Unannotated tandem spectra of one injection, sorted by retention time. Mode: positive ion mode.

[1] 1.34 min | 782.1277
144.0798; 100 / 145.0824; 13 / 161.1060; 25 / 162.1102; 3 / 622.0293; 25 / 623.0327; 3

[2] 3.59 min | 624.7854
393.9708; 2 / 475.9939; 2 / 477.9877; 4 / 535.7614; 3 / 540.0054; 11 / 558.0172; 4 / 616.7869; 7 / 617.2897; 3 / 622.0287; 100 / 623.0312; 17

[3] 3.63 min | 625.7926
535.7599; 15 / 536.2632; 9 / 540.0032; 12 / 541.0068; 9 / 616.7874; 27 / 617.2874; 20 / 617.7878; 7 / 622.0284; 54 / 623.0315; 100 / 624.0334; 17

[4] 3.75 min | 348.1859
112.1108; 10 / 123.0436; 100 / 124.0467; 11 / 137.0581; 5 / 165.0526; 13 / 222.1108; 91 / 223.1151; 13 / 293.1855; 27 / 294.1909; 5

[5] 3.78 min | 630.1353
303.0482; 59 / 331.1011; 30 / 416.8488; 16 / 536.2607; 38 / 536.7646; 57 / 537.2631; 22 / 592.3801; 23 / 617.2894; 22 / 617.7917; 100 / 618.2925; 56

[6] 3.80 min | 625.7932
535.7607; 47 / 536.2610; 23 / 540.0031; 12 / 592.3841; 14 / 616.7877; 71 / 617.2885; 55 / 617.7888; 19 / 622.0290; 60 / 623.0314; 100 / 624.0331; 19

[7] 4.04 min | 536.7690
112.0753; 9 / 145.0468; 3 / 414.3374; 8 / 415.3408; 3 / 461.7401; 2 / 526.7562; 3 / 527.7634; 100 / 528.2648; 62 / 528.7671; 19 / 529.2700; 4

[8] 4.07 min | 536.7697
112.0755; 11 / 124.1115; 2 / 145.0497; 3 / 414.3362; 9 / 415.3367; 3 / 462.2422; 2 / 527.7634; 100 / 528.2643; 71 / 528.7661; 24 / 529.2681; 5

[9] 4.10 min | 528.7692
127.0378; 6 / 178.1233; 6 / 414.3361; 10 / 519.7590; 6 / 520.2631; 7 / 526.7526; 9 / 528.7723; 100

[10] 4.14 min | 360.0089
117.0318; 7 / 135.0437; 25 / 136.0471; 6 / 139.0363; 9 / 145.0264; 18 / 163.0381; 100 / 164.0403; 6 / 181.0453; 4 / 201.0054; 3

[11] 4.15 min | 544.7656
145.0494; 9 / 161.1311; 11 / 430.3293; 13 / 448.3409; 15 / 457.2042; 41 / 457.7090; 23 / 535.7606; 100 / 536.2615; 72 / 536.7607; 19 / 544.7637; 13

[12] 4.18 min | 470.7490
140.1057; 5 / 162.1276; 14 / 391.1927; 8 / 432.3477; 15 / 452.7401; 8 / 453.2355; 9 / 461.7430; 60 / 462.2426; 30 / 462.7461; 7 / 470.7463; 100

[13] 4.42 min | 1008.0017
183.1475; 17 / 211.1437; 25 / 212.1051; 11 / 318.1789; 8 / 325.1862; 15 / 415.2345; 56 / 416.2383; 17 / 422.2285; 8 / 951.4586; 9 / 1008.0056; 100

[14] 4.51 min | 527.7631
127.0380; 4 / 253.1896; 4 / 414.3324; 5 / 456.1982; 7 / 518.7537; 8 / 519.2603; 5 / 527.7633; 100

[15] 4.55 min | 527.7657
70.0647; 24 / 416.3493; 74 / 417.3560; 23 / 457.2059; 100 / 457.7117; 74 / 519.7632; 67 / 520.2654; 71 / 520.7750; 44 / 526.2527; 30 / 527.7698; 28

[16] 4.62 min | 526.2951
107.0829; 51 / 145.0509; 53 / 161.1296; 57 / 416.3544; 65 / 457.2145; 100 / 519.7657; 81 / 520.2712; 69

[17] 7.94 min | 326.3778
186.2218; 14 / 326.3786; 100

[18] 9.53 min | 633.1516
224.0610; 3 / 225.0429; 4 / 287.0041; 2 / 355.0667; 4 / 356.0712; 4 / 357.0656; 5 / 358.0649; 3 / 633.1510; 100

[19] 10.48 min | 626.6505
190.8993; 17 / 476.9922; 5 / 477.9899; 5 / 540.0132; 4 / 541.0071; 12 / 541.9944; 7 / 623.0322; 100 / 624.0317; 59 / 625.0364; 11

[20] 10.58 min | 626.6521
190.9008; 13 / 477.9854; 7 / 478.9947; 7 / 540.0096; 5 / 540.9997; 10 / 542.0147; 8 / 622.0287; 6 / 623.0311; 100 / 624.0341; 66 / 625.0343; 9

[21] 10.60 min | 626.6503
457.9958; 5 / 477.9934; 7 / 478.9892; 10 / 541.0074; 13 / 542.0116; 7 / 559.0123; 11 / 622.0281; 6 / 623.0327; 100 / 624.0342; 74 / 625.0397; 10

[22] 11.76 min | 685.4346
683.9450; 4 / 685.4356; 100

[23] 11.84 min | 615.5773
615.5806; 100

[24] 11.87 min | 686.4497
685.4363; 32 / 686.1143; 52 / 686.4532; 100 / 686.7854; 56

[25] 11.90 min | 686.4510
615.5822; 5 / 671.1245; 14 / 671.4889; 6 / 686.4505; 100

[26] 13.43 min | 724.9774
582.0184; 5 / 602.0239; 7 / 681.9499; 8 / 683.9487; 6 / 701.9626; 100 / 702.9614; 16 / 703.9606; 45 / 711.9568; 27 / 712.9625; 6 / 713.9557; 11

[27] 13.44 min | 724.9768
582.0160; 7 / 602.0222; 7 / 681.9562; 11 / 701.9604; 100 / 702.9596; 13 / 703.9587; 50 / 704.9633; 6 / 711.9565; 29 / 713.9550; 12 / 724.9795; 6

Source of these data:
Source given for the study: food metagenome
Instrument: maXis
This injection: food category: food_source_plant; extract: ethanol-water (19:1); material: Spaghetti_sauce_meatless; setting: solid material, frozen; method: C18 reverse phase UHPLC, ESI positive, Bruker maXis impact HD
Study: GFOP - Food - Beverage - Data set 1
Tags: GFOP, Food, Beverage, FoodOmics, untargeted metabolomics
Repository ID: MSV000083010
